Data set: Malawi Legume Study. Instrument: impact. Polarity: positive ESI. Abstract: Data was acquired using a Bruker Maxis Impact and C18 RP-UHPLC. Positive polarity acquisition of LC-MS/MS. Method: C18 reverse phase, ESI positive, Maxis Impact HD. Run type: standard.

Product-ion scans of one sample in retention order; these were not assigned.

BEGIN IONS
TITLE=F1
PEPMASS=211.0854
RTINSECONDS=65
99.043 5
105.036 25
143.995 5
149.059 100
150.061 10
187.060 6
188.955 6
195.121 6
201.099 7
207.058 7
END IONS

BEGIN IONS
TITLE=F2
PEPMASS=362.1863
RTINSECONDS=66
105.033 27
106.026 5
107.038 5
163.073 100
164.079 20
283.031 4
END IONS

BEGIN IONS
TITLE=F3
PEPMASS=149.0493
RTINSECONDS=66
105.034 100
128.019 5
END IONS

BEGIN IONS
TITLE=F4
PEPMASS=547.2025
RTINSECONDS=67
215.020 5
233.076 11
337.104 100
338.104 20
END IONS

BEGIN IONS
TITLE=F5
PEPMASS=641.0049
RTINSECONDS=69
149.057 69
279.090 16
283.087 16
324.128 17
334.095 21
365.041 18
519.998 21
602.029 71
603.021 22
640.999 100
END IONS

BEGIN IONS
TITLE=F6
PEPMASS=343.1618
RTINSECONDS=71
105.034 19
163.075 100
164.078 11
END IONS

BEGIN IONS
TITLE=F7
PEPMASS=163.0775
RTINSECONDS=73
84.959 6
103.040 3
105.033 36
106.035 7
123.114 3
129.977 4
133.086 4
139.981 4
145.088 5
163.075 100
END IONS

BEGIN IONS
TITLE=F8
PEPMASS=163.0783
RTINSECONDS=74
92.058 5
95.050 5
105.033 100
109.998 6
121.032 5
122.963 5
127.079 7
131.068 5
141.014 8
163.075 84
END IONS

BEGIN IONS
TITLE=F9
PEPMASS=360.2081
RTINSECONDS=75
105.032 11
149.060 4
163.074 100
164.082 10
END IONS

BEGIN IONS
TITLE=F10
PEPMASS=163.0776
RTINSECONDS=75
83.014 7
93.068 5
105.034 61
119.085 6
131.048 4
133.065 5
139.979 5
157.019 4
163.074 100
END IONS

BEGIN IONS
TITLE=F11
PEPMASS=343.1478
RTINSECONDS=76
105.033 22
163.075 100
164.079 15
END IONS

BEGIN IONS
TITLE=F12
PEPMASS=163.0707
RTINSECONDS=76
105.034 100
109.029 13
135.115 11
140.982 8
146.996 9
END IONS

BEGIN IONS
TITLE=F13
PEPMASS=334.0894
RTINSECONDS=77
105.034 9
149.059 100
150.064 16
END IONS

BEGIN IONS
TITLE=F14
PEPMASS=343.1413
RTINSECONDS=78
105.033 26
163.075 100
164.077 13
END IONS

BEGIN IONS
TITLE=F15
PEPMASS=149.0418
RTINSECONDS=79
95.048 4
105.033 100
106.040 7
END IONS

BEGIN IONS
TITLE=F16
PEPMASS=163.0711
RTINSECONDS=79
103.056 8
104.887 12
105.034 100
117.980 11
121.082 11
131.040 6
139.980 7
END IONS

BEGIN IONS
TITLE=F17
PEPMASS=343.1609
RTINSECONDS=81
105.034 20
163.047 5
163.075 100
164.077 11
END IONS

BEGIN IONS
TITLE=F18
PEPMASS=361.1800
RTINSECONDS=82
105.034 19
163.074 100
164.080 14
END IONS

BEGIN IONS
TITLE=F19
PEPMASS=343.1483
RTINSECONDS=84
105.035 12
163.074 100
164.078 14
END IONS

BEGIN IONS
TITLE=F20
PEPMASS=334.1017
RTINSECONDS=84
149.059 100
150.064 18
END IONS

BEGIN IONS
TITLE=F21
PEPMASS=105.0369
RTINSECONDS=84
77.033 4
95.048 11
96.688 3
105.034 100
END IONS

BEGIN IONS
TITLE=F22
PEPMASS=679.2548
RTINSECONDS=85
337.103 63
338.108 14
365.136 100
366.137 27
END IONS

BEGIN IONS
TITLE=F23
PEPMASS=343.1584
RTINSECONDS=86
105.033 12
106.035 4
163.074 100
164.080 13
END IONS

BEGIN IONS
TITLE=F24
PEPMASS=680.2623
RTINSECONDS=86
337.103 40
338.108 13
365.135 100
366.138 26
END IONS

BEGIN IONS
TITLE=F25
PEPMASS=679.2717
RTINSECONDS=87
337.105 46
338.110 6
365.136 100
366.139 21
367.138 5
END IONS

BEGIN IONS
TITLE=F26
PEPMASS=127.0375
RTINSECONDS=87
84.049 15
84.961 33
109.102 4
112.967 5
113.073 3
116.970 4
127.038 100
END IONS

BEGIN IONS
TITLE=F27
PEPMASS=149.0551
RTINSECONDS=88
77.040 1
105.033 16
106.035 1
149.059 100
END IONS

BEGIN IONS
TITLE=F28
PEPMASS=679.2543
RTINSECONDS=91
337.104 68
338.110 10
365.135 100
366.140 18
END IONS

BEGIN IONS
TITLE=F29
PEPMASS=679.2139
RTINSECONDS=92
337.104 68
338.108 15
365.136 100
366.143 20
367.143 4
END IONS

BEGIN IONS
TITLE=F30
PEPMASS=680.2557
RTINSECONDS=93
337.104 54
338.104 13
365.135 100
366.139 27
END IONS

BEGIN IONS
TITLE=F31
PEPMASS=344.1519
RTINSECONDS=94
105.035 14
163.075 100
164.080 13
END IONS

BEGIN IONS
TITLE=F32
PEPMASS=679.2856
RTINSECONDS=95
337.103 56
338.108 11
365.136 100
366.138 23
367.138 4
END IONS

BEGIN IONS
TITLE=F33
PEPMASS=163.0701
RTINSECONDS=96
77.041 7
105.032 100
123.080 7
126.967 8
135.945 4
139.974 9
146.935 5
157.002 6
END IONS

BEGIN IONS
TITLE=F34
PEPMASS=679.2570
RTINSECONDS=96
337.104 48
338.104 7
365.136 100
366.139 20
END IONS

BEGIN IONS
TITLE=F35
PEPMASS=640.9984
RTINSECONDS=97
149.060 80
297.019 30
330.102 32
337.098 37
480.079 35
483.088 32
485.021 29
562.009 69
602.023 91
640.996 100
END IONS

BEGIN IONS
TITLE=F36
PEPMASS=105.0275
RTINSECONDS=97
77.038 100
95.050 63
99.000 21
99.024 25
END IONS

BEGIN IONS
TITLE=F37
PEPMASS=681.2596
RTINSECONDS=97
337.105 66
338.107 11
365.134 100
366.138 27
367.141 4
END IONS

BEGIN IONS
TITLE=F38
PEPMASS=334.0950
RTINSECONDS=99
105.033 11
149.059 100
150.062 10
END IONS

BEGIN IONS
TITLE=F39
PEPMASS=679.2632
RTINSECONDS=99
337.104 58
338.105 7
365.135 100
366.137 26
367.146 5
END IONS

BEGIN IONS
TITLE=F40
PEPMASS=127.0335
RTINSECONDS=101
84.958 34
99.043 5
108.043 12
109.030 13
120.986 7
124.035 9
127.037 100
END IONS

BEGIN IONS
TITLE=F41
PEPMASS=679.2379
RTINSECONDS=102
337.104 50
338.107 12
365.136 100
366.138 17
END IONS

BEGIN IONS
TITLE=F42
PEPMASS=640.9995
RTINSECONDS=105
149.061 56
243.068 37
282.074 72
337.096 38
338.107 44
365.133 44
518.021 67
560.645 37
602.024 66
640.995 100
END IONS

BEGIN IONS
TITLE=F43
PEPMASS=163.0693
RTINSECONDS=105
77.037 12
84.958 13
95.049 38
99.045 13
105.033 100
107.950 14
117.069 12
130.977 8
131.047 11
151.035 17
END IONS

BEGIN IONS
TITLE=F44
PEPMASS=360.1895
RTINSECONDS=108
105.034 12
163.048 5
163.075 100
164.078 10
END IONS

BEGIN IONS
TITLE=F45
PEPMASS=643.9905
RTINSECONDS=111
149.058 100
271.934 25
305.150 16
315.136 12
333.959 17
371.982 14
501.448 13
561.426 15
591.582 13
641.003 32
END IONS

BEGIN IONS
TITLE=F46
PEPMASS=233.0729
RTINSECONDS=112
84.949 26
100.113 25
106.033 25
115.048 30
137.078 42
209.063 100
215.022 86
223.964 30
226.957 27
227.956 26
END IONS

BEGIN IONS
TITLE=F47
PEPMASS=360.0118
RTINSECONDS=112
91.052 4
105.033 24
163.075 100
164.075 12
END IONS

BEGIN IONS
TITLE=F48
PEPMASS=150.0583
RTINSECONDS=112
77.038 7
89.059 4
105.033 100
106.040 9
107.072 5
132.975 4
END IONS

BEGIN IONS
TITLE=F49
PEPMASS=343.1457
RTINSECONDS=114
105.034 34
163.074 100
164.080 13
341.268 4
END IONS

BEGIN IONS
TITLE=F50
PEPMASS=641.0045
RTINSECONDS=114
149.056 69
214.906 19
313.087 22
337.110 45
340.180 20
435.481 21
563.446 19
602.020 52
637.974 22
641.000 100
END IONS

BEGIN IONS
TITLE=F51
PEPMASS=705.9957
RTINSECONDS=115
285.065 13
365.061 14
365.102 19
365.135 100
366.132 15
537.999 11
602.038 11
644.017 44
645.015 11
664.956 11
END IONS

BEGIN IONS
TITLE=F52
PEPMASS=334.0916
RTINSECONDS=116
105.032 4
149.059 100
150.063 15
334.092 4
END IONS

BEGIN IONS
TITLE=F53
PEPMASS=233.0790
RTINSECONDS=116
80.094 4
105.038 17
143.092 6
185.041 6
195.053 6
197.011 5
209.064 8
215.022 10
221.925 6
233.078 100
END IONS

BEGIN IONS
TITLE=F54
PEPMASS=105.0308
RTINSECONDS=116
77.038 14
86.059 21
95.049 100
END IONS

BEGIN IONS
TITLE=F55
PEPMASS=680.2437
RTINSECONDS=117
337.104 46
338.109 7
365.135 100
366.136 19
END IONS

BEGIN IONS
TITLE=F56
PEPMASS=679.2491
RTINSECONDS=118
337.103 52
338.109 7
365.072 5
365.137 100
366.138 18
367.145 4
END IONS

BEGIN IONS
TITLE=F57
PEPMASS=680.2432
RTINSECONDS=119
337.104 59
338.111 7
365.135 100
366.140 24
END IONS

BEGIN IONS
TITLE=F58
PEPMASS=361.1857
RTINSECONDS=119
105.034 18
149.059 5
163.075 100
164.080 28
306.042 4
END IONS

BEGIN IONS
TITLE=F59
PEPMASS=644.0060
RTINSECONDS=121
149.034 5
149.058 24
315.124 11
316.134 5
337.104 7
582.034 5
602.027 14
641.003 25
642.004 5
644.012 100
END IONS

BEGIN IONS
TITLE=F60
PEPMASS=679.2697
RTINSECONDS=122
337.104 60
338.109 8
365.136 100
366.141 24
END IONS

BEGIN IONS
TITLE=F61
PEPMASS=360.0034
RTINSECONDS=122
105.032 13
149.058 4
163.074 100
164.078 10
END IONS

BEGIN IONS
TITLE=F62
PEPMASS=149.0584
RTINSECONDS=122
105.033 16
106.036 2
130.083 1
149.059 100
END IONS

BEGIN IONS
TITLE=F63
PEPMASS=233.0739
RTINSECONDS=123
105.027 4
105.048 5
118.059 5
200.162 5
209.065 12
214.748 5
215.025 14
218.061 3
218.124 3
233.076 100
END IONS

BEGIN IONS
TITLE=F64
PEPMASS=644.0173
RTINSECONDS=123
149.060 34
299.020 5
315.127 5
332.146 5
462.979 5
568.112 5
602.019 9
641.006 34
641.505 5
644.011 100
END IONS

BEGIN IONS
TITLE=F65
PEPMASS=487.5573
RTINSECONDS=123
179.001 23
197.000 14
207.000 10
228.913 11
233.084 14
285.064 23
334.087 16
337.107 16
417.080 14
487.550 100
END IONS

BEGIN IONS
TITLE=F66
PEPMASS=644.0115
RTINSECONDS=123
149.058 36
150.066 11
151.067 6
332.144 7
334.109 8
602.031 17
603.036 7
641.004 18
641.499 13
644.010 100
END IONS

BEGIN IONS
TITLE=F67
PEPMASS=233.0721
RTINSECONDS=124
105.033 100
118.083 24
150.074 23
190.775 20
197.020 30
206.978 38
215.026 54
215.082 34
217.107 30
218.065 27
END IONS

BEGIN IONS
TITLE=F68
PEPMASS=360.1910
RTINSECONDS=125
105.034 31
133.088 8
149.059 10
163.047 5
163.075 100
164.076 11
END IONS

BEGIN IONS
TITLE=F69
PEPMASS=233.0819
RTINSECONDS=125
105.035 7
113.961 4
153.959 6
198.017 4
204.948 4
209.067 8
211.029 4
215.021 11
218.073 7
233.078 100
END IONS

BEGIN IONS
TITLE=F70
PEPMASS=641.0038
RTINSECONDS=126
149.061 30
276.932 20
277.954 17
282.083 26
284.078 28
327.103 17
334.084 18
602.015 53
619.978 17
641.004 100
END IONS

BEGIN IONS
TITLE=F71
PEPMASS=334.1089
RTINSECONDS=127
105.033 8
149.059 100
150.063 19
END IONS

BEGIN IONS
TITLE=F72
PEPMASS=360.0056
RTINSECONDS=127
105.033 20
163.073 100
164.078 29
END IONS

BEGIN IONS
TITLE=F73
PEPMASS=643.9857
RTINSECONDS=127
149.059 91
170.191 18
247.889 21
282.084 22
285.062 19
302.094 18
315.123 25
337.104 16
602.021 58
641.007 100
END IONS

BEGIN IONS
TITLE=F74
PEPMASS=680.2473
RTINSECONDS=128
337.105 50
338.107 15
365.135 100
366.138 19
END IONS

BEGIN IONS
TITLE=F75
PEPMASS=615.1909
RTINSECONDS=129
245.938 13
248.905 5
285.957 5
287.945 5
301.072 12
329.961 6
337.104 100
338.108 11
339.114 7
558.020 5
END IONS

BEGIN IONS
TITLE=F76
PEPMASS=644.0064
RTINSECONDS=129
149.057 32
208.121 7
337.106 16
365.136 45
366.142 10
540.035 10
582.018 7
602.022 21
641.008 35
644.009 100
END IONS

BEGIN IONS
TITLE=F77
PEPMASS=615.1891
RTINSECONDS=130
301.074 13
337.104 100
338.107 21
END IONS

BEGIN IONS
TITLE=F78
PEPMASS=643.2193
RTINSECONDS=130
149.058 19
285.064 5
301.072 11
315.122 5
365.135 100
366.137 13
367.140 5
602.026 10
640.997 7
END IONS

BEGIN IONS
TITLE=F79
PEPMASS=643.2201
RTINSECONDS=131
149.058 11
301.069 14
315.119 6
337.110 9
365.135 100
366.138 30
367.142 5
602.026 8
640.999 17
641.501 6
END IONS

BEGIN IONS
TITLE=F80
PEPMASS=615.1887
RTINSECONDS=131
301.072 11
337.104 100
338.107 17
END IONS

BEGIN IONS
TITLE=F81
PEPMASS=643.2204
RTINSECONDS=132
149.059 32
243.099 5
315.125 6
337.104 11
365.135 100
366.141 17
373.067 5
397.145 6
602.015 12
641.003 30
END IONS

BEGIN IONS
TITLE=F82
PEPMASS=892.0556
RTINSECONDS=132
156.011 18
271.030 54
272.032 7
273.028 5
540.004 10
622.031 100
623.031 10
623.075 5
END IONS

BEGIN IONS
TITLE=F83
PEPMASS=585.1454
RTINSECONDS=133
108.045 5
156.011 51
157.015 10
158.006 5
271.029 100
272.034 9
273.025 10
558.020 6
END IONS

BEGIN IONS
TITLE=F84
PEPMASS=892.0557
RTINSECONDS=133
156.010 17
245.933 4
271.032 44
272.034 8
273.029 6
331.947 5
558.014 5
622.028 100
623.031 11
623.081 4
END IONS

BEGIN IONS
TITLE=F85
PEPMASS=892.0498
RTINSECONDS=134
156.012 27
271.031 69
273.025 6
540.001 8
541.014 5
621.910 8
622.029 100
623.033 24
END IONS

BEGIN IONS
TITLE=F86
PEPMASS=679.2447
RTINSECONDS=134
337.104 61
338.109 16
365.136 100
366.142 29
367.139 4
END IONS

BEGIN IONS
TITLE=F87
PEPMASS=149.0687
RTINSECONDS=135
95.052 5
105.034 100
106.036 6
132.009 4
END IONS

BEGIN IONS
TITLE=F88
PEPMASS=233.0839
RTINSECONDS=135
88.041 39
105.034 63
179.003 38
197.012 34
202.050 34
215.031 43
216.021 29
217.150 40
218.076 100
221.069 33
END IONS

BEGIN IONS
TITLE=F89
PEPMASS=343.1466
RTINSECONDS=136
105.034 27
163.074 100
164.080 13
END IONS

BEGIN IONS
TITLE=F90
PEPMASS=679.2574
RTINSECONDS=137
337.104 57
338.105 12
365.062 4
365.136 100
366.138 29
367.141 4
END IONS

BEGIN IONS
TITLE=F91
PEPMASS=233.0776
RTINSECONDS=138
105.030 3
119.023 4
147.818 4
155.112 4
173.083 4
197.114 4
205.045 4
215.025 12
218.076 3
233.077 100
END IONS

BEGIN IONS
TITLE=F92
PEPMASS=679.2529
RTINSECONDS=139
337.106 45
338.114 7
365.136 100
366.140 25
END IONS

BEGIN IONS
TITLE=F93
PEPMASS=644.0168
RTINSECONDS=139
105.032 9
149.059 16
150.068 15
197.009 17
282.089 12
284.065 7
315.123 7
334.100 7
640.998 29
644.008 100
END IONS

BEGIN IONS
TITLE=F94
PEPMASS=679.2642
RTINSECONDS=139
337.103 62
338.111 16
365.135 100
366.140 24
367.142 4
END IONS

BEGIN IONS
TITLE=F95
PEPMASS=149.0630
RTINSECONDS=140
105.034 100
106.036 5
END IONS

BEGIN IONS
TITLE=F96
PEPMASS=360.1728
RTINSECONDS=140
105.034 10
163.075 100
164.078 10
END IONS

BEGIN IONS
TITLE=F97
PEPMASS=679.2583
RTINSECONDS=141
337.104 49
338.108 11
365.135 100
366.139 20
367.143 5
END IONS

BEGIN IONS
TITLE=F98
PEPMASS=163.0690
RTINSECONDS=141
89.062 8
105.033 100
119.950 6
126.027 7
139.985 6
151.034 6
END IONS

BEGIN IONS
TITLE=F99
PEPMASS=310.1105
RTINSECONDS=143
149.057 9
182.060 12
210.060 9
210.090 12
238.091 14
239.049 7
239.090 13
282.075 31
283.083 11
310.107 100
END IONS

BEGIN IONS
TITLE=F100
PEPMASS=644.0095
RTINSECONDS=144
149.059 30
199.126 6
315.124 6
336.139 6
434.531 5
485.058 5
602.017 34
641.002 18
641.494 17
644.009 100
END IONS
